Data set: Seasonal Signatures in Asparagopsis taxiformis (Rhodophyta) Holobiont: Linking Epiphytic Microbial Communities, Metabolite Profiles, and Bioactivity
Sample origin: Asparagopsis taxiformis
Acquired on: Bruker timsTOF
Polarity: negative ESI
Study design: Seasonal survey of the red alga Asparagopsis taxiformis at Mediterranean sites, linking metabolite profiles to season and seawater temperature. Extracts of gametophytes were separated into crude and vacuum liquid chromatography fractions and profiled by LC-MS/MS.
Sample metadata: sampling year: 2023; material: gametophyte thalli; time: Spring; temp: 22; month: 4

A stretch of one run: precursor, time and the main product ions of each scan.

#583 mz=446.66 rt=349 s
idx|M/Z|rel. int.
1|111.61|27
2|126.91|1000
3|238.84|23

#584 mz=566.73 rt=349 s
idx|M/Z|rel. int.
1|126.91|1000

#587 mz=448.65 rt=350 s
idx|M/Z|rel. int.
1|126.91|1000
2|158.85|24
3|160.84|42

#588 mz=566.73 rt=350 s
idx|M/Z|rel. int.
1|126.91|1000
2|209.01|127

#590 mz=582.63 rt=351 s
idx|M/Z|rel. int.
1|112.99|212
2|126.91|1000

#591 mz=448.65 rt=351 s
idx|M/Z|rel. int.
1|126.91|1000
2|158.85|63
3|160.84|65
4|172.84|26
5|228.25|32

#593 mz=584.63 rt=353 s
idx|M/Z|rel. int.
1|126.90|1000
2|242.11|207

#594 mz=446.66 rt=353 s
idx|M/Z|rel. int.
1|126.91|1000

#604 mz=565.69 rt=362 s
idx|M/Z|rel. int.
1|126.91|1000

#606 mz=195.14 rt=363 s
idx|M/Z|rel. int.
1|110.97|594
2|195.14|1000

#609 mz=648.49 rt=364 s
idx|M/Z|rel. int.
1|126.91|1000
2|250.75|271
3|252.75|210
4|314.82|285
5|316.81|180
6|316.81|219
7|332.83|127
8|394.72|268
9|396.72|131
10|488.65|97
11|488.76|84
12|490.65|120
13|541.95|109

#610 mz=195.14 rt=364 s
idx|M/Z|rel. int.
1|195.14|1000

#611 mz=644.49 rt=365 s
idx|M/Z|rel. int.
1|126.90|1000
2|248.75|296
3|250.75|223
4|284.74|102
5|314.82|393
6|316.81|167
7|322.73|102
8|378.72|102
9|392.73|132
10|394.73|269
11|486.65|132

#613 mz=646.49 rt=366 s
idx|M/Z|rel. int.
1|126.91|1000
2|248.75|215
3|250.75|745
4|252.75|757
5|284.74|190
6|286.74|227
7|314.82|891
8|316.81|510
9|392.73|275
10|394.72|790
11|396.73|304
12|484.66|162
13|486.66|182
14|488.65|202

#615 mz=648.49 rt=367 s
idx|M/Z|rel. int.
1|120.99|91
2|126.91|1000
3|136.06|85
4|248.76|183
5|250.76|174
6|252.75|111
7|254.75|144
8|286.74|85
9|314.82|131
10|316.81|148
11|376.73|87
12|378.73|144
13|394.73|181
14|396.72|187

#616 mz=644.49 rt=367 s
idx|M/Z|rel. int.
1|126.91|1000
2|240.79|229
3|248.76|451
4|250.75|503
5|252.75|234
6|314.82|806
7|392.73|314
8|393.72|297
9|394.73|360
10|488.65|303

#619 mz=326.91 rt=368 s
idx|M/Z|rel. int.
1|295.11|1000

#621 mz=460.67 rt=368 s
idx|M/Z|rel. int.
1|126.90|1000

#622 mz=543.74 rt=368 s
idx|M/Z|rel. int.
1|126.91|529
2|248.76|200
3|250.76|1000
4|252.75|488

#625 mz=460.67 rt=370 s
idx|M/Z|rel. int.
1|126.90|1000
2|201.12|406

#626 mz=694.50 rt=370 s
idx|M/Z|rel. int.
1|126.90|1000
2|159.84|271
3|188.90|278
4|295.92|253
5|318.96|327
6|334.84|420
7|344.83|259
8|370.82|247
9|372.82|593
10|424.74|265
11|424.75|358
12|440.75|321
13|442.74|531
14|614.58|469
15|634.51|278
16|692.51|383
17|694.50|698

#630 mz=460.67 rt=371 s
idx|M/Z|rel. int.
1|126.90|1000
2|194.05|474
3|226.92|641

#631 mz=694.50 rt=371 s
idx|M/Z|rel. int.
1|126.90|1000
2|252.75|256
3|308.79|250
4|334.84|238
5|344.83|337
6|358.82|256
7|372.82|256
8|410.75|231
9|440.74|956
10|442.72|238
11|442.74|431
12|450.74|275
13|452.75|325
14|613.59|262
15|692.52|325
16|694.50|550

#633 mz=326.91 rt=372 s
idx|M/Z|rel. int.
1|172.85|887
2|326.91|1000

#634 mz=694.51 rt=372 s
idx|M/Z|rel. int.
1|111.03|218
2|126.91|1000
3|242.92|238
4|334.84|371
5|373.83|198
6|374.81|287
7|442.74|391
8|532.66|208
9|535.66|282
10|601.52|243
11|692.51|272
12|694.51|560

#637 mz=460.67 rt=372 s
idx|M/Z|rel. int.
1|126.91|1000

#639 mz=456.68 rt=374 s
idx|M/Z|rel. int.
1|126.90|1000
2|305.21|775

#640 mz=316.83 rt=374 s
idx|M/Z|rel. int.
1|255.23|1000

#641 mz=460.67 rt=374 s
idx|M/Z|rel. int.
1|126.91|1000

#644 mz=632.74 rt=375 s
idx|M/Z|rel. int.
1|126.90|1000
2|250.75|266
3|471.76|475
4|550.68|604
5|550.82|698
6|551.69|425
7|551.82|324
8|552.68|792
9|552.82|482
10|553.68|324
11|554.68|798

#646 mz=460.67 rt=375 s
idx|M/Z|rel. int.
1|126.90|1000

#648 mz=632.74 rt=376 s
idx|M/Z|rel. int.
1|126.91|775
2|250.76|145
3|392.85|156
4|550.68|273
5|550.82|298
6|552.68|1000
7|552.82|304
8|554.68|605

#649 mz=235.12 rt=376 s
idx|M/Z|rel. int.
1|177.09|1000
2|235.12|365
3|235.14|356

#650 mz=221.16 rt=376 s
idx|M/Z|rel. int.
1|221.16|1000

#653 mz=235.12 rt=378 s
idx|M/Z|rel. int.
1|217.08|1000
2|235.12|975

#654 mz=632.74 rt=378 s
idx|M/Z|rel. int.
1|126.90|1000
2|308.91|360
3|474.76|414
4|550.68|910
5|552.68|919
6|552.82|567
7|553.67|414
8|553.82|613
9|554.68|901
10|554.81|432

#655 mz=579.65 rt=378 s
idx|M/Z|rel. int.
1|126.90|1000
2|419.81|339

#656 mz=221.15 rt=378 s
idx|M/Z|rel. int.
1|221.15|1000

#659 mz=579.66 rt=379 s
idx|M/Z|rel. int.
1|126.90|1000
2|158.94|296
3|421.82|363

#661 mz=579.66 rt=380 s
idx|M/Z|rel. int.
1|126.91|1000
2|230.84|278
3|322.88|235
4|419.82|259

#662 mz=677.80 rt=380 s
idx|M/Z|rel. int.
1|126.91|1000
2|325.89|75
3|327.90|48
4|547.89|44
5|549.89|249
6|550.89|76
7|551.89|110

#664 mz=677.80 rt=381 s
idx|M/Z|rel. int.
1|126.91|1000
2|238.76|40
3|327.89|33
4|329.89|45
5|397.16|30
6|469.97|43
7|471.97|68
8|547.89|27
9|549.88|141
10|550.89|38
11|551.88|72

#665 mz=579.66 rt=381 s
idx|M/Z|rel. int.
1|126.91|1000
2|499.71|408

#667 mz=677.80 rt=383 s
idx|M/Z|rel. int.
1|126.91|1000
2|327.90|62
3|469.97|98
4|547.89|95
5|549.88|182
6|551.87|69
7|551.88|101

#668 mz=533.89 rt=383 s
idx|M/Z|rel. int.
1|126.91|1000
2|325.90|554

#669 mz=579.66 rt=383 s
idx|M/Z|rel. int.
1|126.91|1000

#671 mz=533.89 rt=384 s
idx|M/Z|rel. int.
1|126.90|1000

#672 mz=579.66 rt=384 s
idx|M/Z|rel. int.
1|126.90|1000
2|337.90|691
3|340.90|588

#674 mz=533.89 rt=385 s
idx|M/Z|rel. int.
1|126.91|1000
2|294.92|381

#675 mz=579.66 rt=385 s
idx|M/Z|rel. int.
1|126.91|1000
2|419.82|303

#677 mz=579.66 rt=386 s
idx|M/Z|rel. int.
1|126.91|1000
2|189.91|359
3|238.75|262
4|337.90|483
5|339.89|469
6|419.81|276
7|419.82|483
